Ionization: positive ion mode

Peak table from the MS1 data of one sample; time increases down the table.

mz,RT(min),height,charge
112.013,16.41,4.1e1,-
626.548,16.41,3.7e1,-
684.613,16.41,3.4e1,-
541.535,16.41,2.7e1,-
513.518,16.41,2.1e1,-
186.140,16.41,1.8e1,-
157.079,16.41,7.4e1,-
672.636,16.41,4.9e1,-
498.483,16.41,3.9e1,-
506.460,16.41,3.9e1,-
905.743,16.41,3.8e1,-
698.645,16.41,3.8e1,-
716.678,16.41,3.3e1,-
623.611,16.42,5.7e1,-
617.560,16.42,4.8e1,-
661.628,16.42,4.6e1,-
494.458,16.42,3.6e1,1
675.641,16.42,3.0e1,-
485.356,16.42,2.4e1,-
740.674,16.42,2.2e1,-
530.826,16.42,1.7e1,-
635.610,16.43,5.9e1,-
565.528,16.43,5.5e1,-
672.623,16.43,5.2e1,-
663.630,16.43,4.4e1,-
730.699,16.43,3.7e1,-
724.659,16.43,3.4e1,-
482.461,16.43,3.3e1,-
710.651,16.43,2.7e1,-
505.426,16.43,1.7e1,-
143.065,16.44,3.3e1,-
566.878,16.44,3.0e1,-
504.443,16.44,2.4e1,-
143.954,16.44,2.2e1,-
553.532,16.45,5.1e1,-
659.611,16.45,4.2e1,-
480.442,16.45,2.7e1,-
571.476,16.45,2.4e1,-
663.440,16.45,2.3e1,-
719.676,16.45,2.1e1,-
788.594,16.45,1.9e1,-
341.258,16.45,1.8e1,-
539.526,16.46,4.1e1,-
906.751,16.46,3.7e1,-
525.509,16.46,3.3e1,-
669.581,16.46,3.2e1,-
103.954,16.46,2.6e1,-
713.627,16.46,2.4e1,-
136.017,16.46,1.4e1,-
660.618,16.46,6.7e1,-
560.510,16.46,5.9e1,-
601.530,16.46,4.0e1,-
597.586,16.46,3.7e1,-
699.622,16.46,2.6e1,-
794.543,16.46,1.9e1,-
499.486,16.46,1.7e1,-
670.605,16.47,4.8e1,-
146.976,16.47,4.7e1,-
508.476,16.47,4.4e1,-
684.623,16.47,3.8e1,-
549.498,16.47,3.6e1,-
714.678,16.47,3.1e1,-
482.455,16.47,2.7e1,-
666.662,16.48,5.9e1,-
637.623,16.48,5.3e1,-
603.545,16.48,5.2e1,-
586.510,16.48,4.8e1,-
905.731,16.48,3.6e1,-
749.517,16.48,3.3e1,-
698.631,16.48,3.1e1,-
613.516,16.48,2.2e1,-
401.932,16.48,2.2e1,-
750.510,16.48,2.2e1,-
907.772,16.48,1.4e1,-
650.637,16.49,7.8e1,-
548.504,16.49,6.9e1,-
574.519,16.49,6.8e1,-
579.541,16.49,5.9e1,-
523.481,16.49,3.0e1,-
730.676,16.49,3.0e1,-
521.463,16.49,2.7e1,-
693.702,16.49,2.3e1,-
393.293,16.49,1.8e1,-
397.312,16.50,6.5e1,-
628.567,16.50,5.4e1,-
702.655,16.50,4.7e1,-
427.285,16.50,2.2e1,-
770.808,16.50,2.1e1,-
662.630,16.51,7.4e1,-
397.321,16.51,6.9e1,-
510.492,16.51,5.7e1,-
714.667,16.51,3.8e1,-
558.481,16.51,3.4e1,-
585.482,16.51,2.6e1,-
751.508,16.51,1.5e1,-
676.646,16.52,6.0e1,1
623.599,16.52,5.7e1,-
607.585,16.52,5.5e1,-
631.571,16.52,5.1e1,-
508.467,16.52,4.5e1,-
